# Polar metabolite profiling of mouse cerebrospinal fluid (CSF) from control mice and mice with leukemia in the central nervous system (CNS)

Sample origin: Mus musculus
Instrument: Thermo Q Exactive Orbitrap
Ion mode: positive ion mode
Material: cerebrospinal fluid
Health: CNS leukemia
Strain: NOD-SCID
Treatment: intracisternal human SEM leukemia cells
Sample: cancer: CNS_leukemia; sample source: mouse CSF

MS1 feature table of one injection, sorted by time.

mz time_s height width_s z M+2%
162.105 465 1.8e6 8 - -
208.060 465 6.5e5 29 - -
202.180 465 4.8e5 54 - -
203.055 465 4.4e5 21 - -
212.212 465 3.7e5 13 - -
234.116 465 3.0e5 13 - -
141.066 467 1.3e6 82 - -
172.133 467 6.2e5 56 - -
372.212 467 4.5e5 8 - -
145.170 467 4.3e5 10 - -
308.133 468 2.4e6 30 1 -
126.102 468 1.1e6 17 - -
122.068 468 9.6e5 11 - -
224.083 468 9.2e5 68 - -
283.128 468 8.5e5 21 - -
380.090 468 8.2e5 21 - -
162.121 468 7.7e5 14 - -
162.167 468 7.0e5 17 - -
103.039 468 4.0e5 19 - -
276.125 468 3.1e5 14 - -
293.105 468 3.1e5 27 - -
191.164 468 2.4e5 13 - -
162.106 470 2.3e6 14 - -
162.106 470 1.6e6 11 - -
188.074 470 7.8e5 24 - -
162.057 470 6.8e5 14 - -
200.103 470 4.2e5 27 - -
345.128 470 2.9e5 10 - -
265.103 470 2.4e5 14 - -
398.176 472 9.6e5 14 - -
194.084 472 7.7e5 44 - -
182.165 472 5.3e5 16 - -
217.154 472 3.8e5 21 - -
201.050 472 3.6e5 33 - -
124.039 472 3.6e5 44 - -
228.086 472 3.2e5 11 - -
96.081 472 3.1e5 8 - -
132.102 472 2.2e5 10 - -
297.107 472 2.2e5 8 - -
162.119 473 2.1e6 19 - -
162.118 473 1.3e6 19 - -
89.034 473 5.8e5 16 - -
246.108 473 5.7e5 19 - -
279.090 473 4.7e5 17 - -
424.144 473 2.4e5 14 - -
143.034 475 1.4e6 16 - -
580.068 475 1.4e6 24 - -
232.129 475 5.3e5 27 - -
392.287 475 4.2e5 36 - -
210.196 475 3.4e5 27 - -
193.061 475 3.4e5 21 - -
121.076 475 2.9e5 13 - -
242.149 475 2.7e5 10 - -
208.093 475 2.3e5 13 - -
210.097 476 1.6e6 33 - -
310.130 476 5.8e5 11 - -
109.076 476 4.1e5 43 - -
202.071 478 3.0e6 54 1 -
122.118 478 2.3e6 24 - -
144.102 478 1.5e6 16 - -
318.117 478 7.2e5 87 - -
146.980 478 6.7e5 38 - -
104.102 478 5.7e5 21 - -
324.201 478 4.9e5 11 - -
127.050 478 4.0e5 14 - -
283.092 478 3.6e5 17 - -
235.128 478 3.6e5 25 - -
125.107 478 3.6e5 40 - -
240.086 478 3.0e5 14 - -
244.128 478 2.9e5 11 - -
273.107 479 2.0e6 35 - -
254.065 479 7.8e5 27 - -
629.008 479 6.4e5 24 - -
290.159 479 5.9e5 19 - -
212.139 479 5.7e5 22 - -
246.144 479 3.4e5 19 - -
154.086 479 2.4e5 11 - -
203.139 481 1.1e6 27 - -
388.207 481 8.0e5 11 - -
213.123 481 6.0e5 48 - -
285.071 481 5.8e5 62 - -
228.195 481 4.3e5 59 - -
288.155 481 4.2e5 24 - -
399.757 481 4.2e5 13 - -
136.097 481 3.9e5 13 - -
84.064 481 3.4e5 19 - -
315.070 481 3.1e5 21 - -
112.076 481 3.1e5 22 - -
321.184 481 3.0e5 10 - -
276.195 481 3.0e5 16 - -
96.081 481 2.7e5 16 - -
296.072 483 5.2e5 21 - -
176.111 484 6.0e5 19 - -
321.109 484 4.0e5 24 - -
110.024 484 2.6e5 6 - -
243.097 486 2.8e6 19 1 -
320.181 486 1.9e6 17 - -
104.110 486 1.5e6 17 - -
104.110 486 1.4e6 14 - -
220.100 486 1.1e6 24 - -
